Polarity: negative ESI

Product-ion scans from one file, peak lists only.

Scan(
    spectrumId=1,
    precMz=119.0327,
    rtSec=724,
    mz_array=np.array([101.930, 101.925, 75.032]),
    intensity_array=np.array([25, 100, 22])
)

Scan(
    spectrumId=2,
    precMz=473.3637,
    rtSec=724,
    mz_array=np.array([473.359, 455.354]),
    intensity_array=np.array([100, 13])
)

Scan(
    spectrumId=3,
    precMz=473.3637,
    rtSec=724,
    mz_array=np.array([473.359, 455.354]),
    intensity_array=np.array([100, 13])
)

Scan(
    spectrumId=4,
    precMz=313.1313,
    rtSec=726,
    mz_array=np.array([253.110, 126.905, 91.023]),
    intensity_array=np.array([36, 100, 20])
)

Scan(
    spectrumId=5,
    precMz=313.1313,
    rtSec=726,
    mz_array=np.array([253.110, 126.905, 91.023]),
    intensity_array=np.array([36, 100, 20])
)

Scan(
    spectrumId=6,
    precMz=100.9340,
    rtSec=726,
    mz_array=np.array([101.025, 100.934, 99.927]),
    intensity_array=np.array([1, 100, 49])
)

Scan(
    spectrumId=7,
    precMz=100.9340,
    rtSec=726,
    mz_array=np.array([101.025, 100.934, 99.927]),
    intensity_array=np.array([1, 100, 49])
)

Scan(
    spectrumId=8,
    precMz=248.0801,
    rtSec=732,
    mz_array=np.array([248.080, 218.032, 184.002, 166.981, 138.897, 122.140, 109.903, 99.072, 92.981]),
    intensity_array=np.array([100, 1, 9, 1, 1, 1, 1, 1, 1])
)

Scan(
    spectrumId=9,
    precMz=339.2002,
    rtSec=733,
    mz_array=np.array([339.200, 183.012]),
    intensity_array=np.array([100, 1])
)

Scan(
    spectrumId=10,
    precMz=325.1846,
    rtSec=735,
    mz_array=np.array([325.185, 183.012]),
    intensity_array=np.array([100, 1])
)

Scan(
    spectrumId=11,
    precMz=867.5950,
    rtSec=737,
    mz_array=np.array([813.452, 618.259, 489.911, 454.151, 440.969, 374.183, 364.347, 283.265, 255.233, 234.857, 171.020, 168.043, 78.959]),
    intensity_array=np.array([7, 6, 8, 6, 6, 7, 6, 100, 32, 6, 6, 22, 71])
)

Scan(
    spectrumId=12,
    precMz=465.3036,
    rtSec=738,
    mz_array=np.array([465.304, 96.961]),
    intensity_array=np.array([100, 8])
)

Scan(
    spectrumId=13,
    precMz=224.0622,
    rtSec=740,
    mz_array=np.array([224.062, 96.961, 79.958]),
    intensity_array=np.array([100, 16, 1])
)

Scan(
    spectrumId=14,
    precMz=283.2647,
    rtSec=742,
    mz_array=np.array([283.265]),
    intensity_array=np.array([100])
)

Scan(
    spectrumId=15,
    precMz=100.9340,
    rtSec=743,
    mz_array=np.array([100.934, 83.931]),
    intensity_array=np.array([100, 1])
)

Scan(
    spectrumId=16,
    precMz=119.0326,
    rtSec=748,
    mz_array=np.array([101.925, 96.031]),
    intensity_array=np.array([100, 78])
)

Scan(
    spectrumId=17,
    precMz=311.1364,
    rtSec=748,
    mz_array=np.array([197.028, 184.021, 183.012, 170.005]),
    intensity_array=np.array([3, 3, 100, 4])
)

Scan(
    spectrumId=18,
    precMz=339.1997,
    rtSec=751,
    mz_array=np.array([339.200, 183.012]),
    intensity_array=np.array([100, 1])
)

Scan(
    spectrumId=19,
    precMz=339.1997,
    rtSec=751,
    mz_array=np.array([339.200, 183.012]),
    intensity_array=np.array([100, 1])
)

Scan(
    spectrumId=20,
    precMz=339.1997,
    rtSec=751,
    mz_array=np.array([339.200, 183.012]),
    intensity_array=np.array([100, 1])
)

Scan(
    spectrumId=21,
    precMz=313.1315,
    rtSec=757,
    mz_array=np.array([253.110, 126.905, 91.023]),
    intensity_array=np.array([41, 100, 6])
)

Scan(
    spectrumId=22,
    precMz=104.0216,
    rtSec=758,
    mz_array=np.array([102.113, 93.372, 90.704, 88.754, 88.286, 79.874, 79.497]),
    intensity_array=np.array([87, 72, 74, 100, 85, 95, 82])
)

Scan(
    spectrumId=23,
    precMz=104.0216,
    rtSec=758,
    mz_array=np.array([102.113, 93.372, 90.704, 88.754, 88.286, 79.874, 79.497]),
    intensity_array=np.array([87, 72, 74, 100, 85, 95, 82])
)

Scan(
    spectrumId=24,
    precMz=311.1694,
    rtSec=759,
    mz_array=np.array([311.169, 251.114, 183.012]),
    intensity_array=np.array([100, 2, 1])
)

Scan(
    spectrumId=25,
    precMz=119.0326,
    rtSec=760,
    mz_array=np.array([108.091, 101.925, 89.881]),
    intensity_array=np.array([58, 100, 50])
)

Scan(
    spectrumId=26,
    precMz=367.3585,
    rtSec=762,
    mz_array=np.array([367.359, 277.197, 199.203, 153.128, 126.983, 96.961]),
    intensity_array=np.array([100, 2, 2, 2, 2, 16])
)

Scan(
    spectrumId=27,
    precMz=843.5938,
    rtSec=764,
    mz_array=np.array([770.571, 769.558, 508.340, 307.264, 306.252, 305.249, 283.264, 281.248, 280.237, 279.233, 256.237, 255.233, 224.069, 168.043]),
    intensity_array=np.array([22, 5, 6, 3, 14, 19, 30, 4, 5, 100, 3, 7, 3, 3])
)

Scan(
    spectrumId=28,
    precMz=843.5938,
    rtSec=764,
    mz_array=np.array([770.571, 769.558, 508.340, 307.264, 306.252, 305.249, 283.264, 281.248, 280.237, 279.233, 256.237, 255.233, 224.069, 168.043]),
    intensity_array=np.array([22, 5, 6, 3, 14, 19, 30, 4, 5, 100, 3, 7, 3, 3])
)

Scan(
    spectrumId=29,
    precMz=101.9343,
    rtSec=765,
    mz_array=np.array([101.934, 96.631, 93.382, 88.254]),
    intensity_array=np.array([100, 5, 5, 5])
)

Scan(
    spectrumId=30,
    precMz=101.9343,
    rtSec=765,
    mz_array=np.array([101.934, 96.631, 93.382, 88.254]),
    intensity_array=np.array([100, 5, 5, 5])
)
